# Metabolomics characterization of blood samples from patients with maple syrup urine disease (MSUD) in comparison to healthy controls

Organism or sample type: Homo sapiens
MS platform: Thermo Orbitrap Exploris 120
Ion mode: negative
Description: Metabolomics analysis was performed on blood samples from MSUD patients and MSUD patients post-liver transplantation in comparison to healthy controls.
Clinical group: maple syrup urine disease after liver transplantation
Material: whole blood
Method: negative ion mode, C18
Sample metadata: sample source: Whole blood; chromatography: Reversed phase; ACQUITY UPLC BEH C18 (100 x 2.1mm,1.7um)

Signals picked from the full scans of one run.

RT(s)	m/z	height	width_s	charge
26	669.0265	7.7e4	2	-
26	121.0295	7.3e4	8	-
26	353.8991	7.2e4	2	-
26	171.9469	6.2e4	1	-
26	331.0351	6.2e4	2	-
26	288.9872	5.8e4	1	-
26	197.8854	5.0e4	1	-
27	295.8936	2.9e5	1	-
27	640.0919	2.2e5	2	1
27	270.9199	1.6e5	2	-
27	696.0116	1.4e5	2	-
27	524.9823	1.1e5	2	-
27	170.9391	1.1e5	1	-
27	200.9496	9.4e4	2	-
27	639.0936	8.9e4	2	-
27	307.9396	8.7e4	1	-
27	457.6028	8.3e4	2	-
27	246.9551	8.2e4	1	-
27	233.9395	8.1e4	1	-
27	368.8412	6.1e4	1	-
27	258.0056	4.4e4	2	-
27	338.0665	3.8e5	2	1
27	436.9562	3.2e5	2	-
27	369.8940	3.1e5	2	-
27	354.0612	3.0e5	2	1
27	445.9684	2.9e5	2	-
27	215.9367	2.8e5	2	-
27	98.9559	1.9e5	2	-
27	261.0729	1.5e5	2	-
27	444.9706	1.4e5	2	-
27	247.0572	1.2e5	2	-
27	452.9610	9.5e4	2	-
27	389.9532	9.0e4	2	-
27	426.9978	8.8e4	1	-
27	138.9707	7.9e4	2	-
27	192.0180	7.3e4	1	-
27	171.9106	6.0e4	1	-
27	259.8395	5.9e4	1	-
27	446.9658	5.1e4	2	-
27	272.0000	4.9e4	1	-
27	210.0285	3.8e5	2	-
27	405.9482	3.7e5	2	-
27	287.9216	1.9e5	1	-
27	275.0217	1.8e5	1	-
27	137.8915	1.8e5	1	-
27	318.5118	1.5e5	2	-
27	227.9367	1.4e5	2	-
27	479.9487	1.3e5	1	-
27	423.0224	1.3e5	1	-
27	417.9483	8.7e4	1	-
27	359.0055	8.4e4	1	-
27	353.0105	7.2e4	2	-
27	274.0254	6.6e4	1	-
27	122.0234	5.0e4	14	-
27	123.0187	4.8e4	8	-
27	599.0187	4.5e4	1	-
27	343.9477	5.8e5	1	-
27	129.0193	5.6e5	2	-
27	517.9989	5.4e5	2	-
27	444.9800	4.3e5	2	-
27	326.9795	4.1e5	1	-
27	356.9911	3.4e5	2	-
27	319.0437	2.9e5	2	-
27	284.9688	2.8e5	1	-
27	362.9289	2.5e5	1	-
27	517.0012	2.2e5	2	-
27	615.9762	1.5e5	1	-
27	446.9748	1.4e5	1	-
27	482.9614	1.3e5	2	-
27	499.0285	9.4e4	2	-
27	355.9478	9.1e4	1	-
27	212.9106	7.8e4	1	-
27	526.9976	7.2e4	1	-
27	494.9714	7.0e4	1	-
27	289.9957	7.0e4	1	-
27	608.0307	6.5e4	2	-
27	569.0079	5.2e4	1	-
28	508.9869	5.2e5	1	-
28	154.8687	4.7e5	1	-
28	157.8626	3.1e5	1	-
28	284.9783	3.0e5	1	-
28	427.0073	2.2e5	2	-
28	326.9886	1.9e5	1	-
28	543.9554	1.7e5	1	-
28	638.0310	1.2e5	1	-
28	542.9573	1.1e5	1	-
28	345.9633	1.1e5	2	-
28	375.0098	8.6e4	1	-
28	378.0164	7.1e4	2	-
28	269.9159	7.5e5	2	-
28	286.9267	5.8e5	1	-
28	389.0603	5.8e5	1	-
28	138.8901	5.6e5	1	-
28	140.0118	5.0e5	1	-
28	197.8950	5.0e5	1	-
28	105.0192	4.5e5	1	-
28	149.0092	3.7e5	1	-
28	321.0230	3.6e5	1	-
28	300.0491	3.1e5	1	-
28	317.0280	2.4e5	1	-
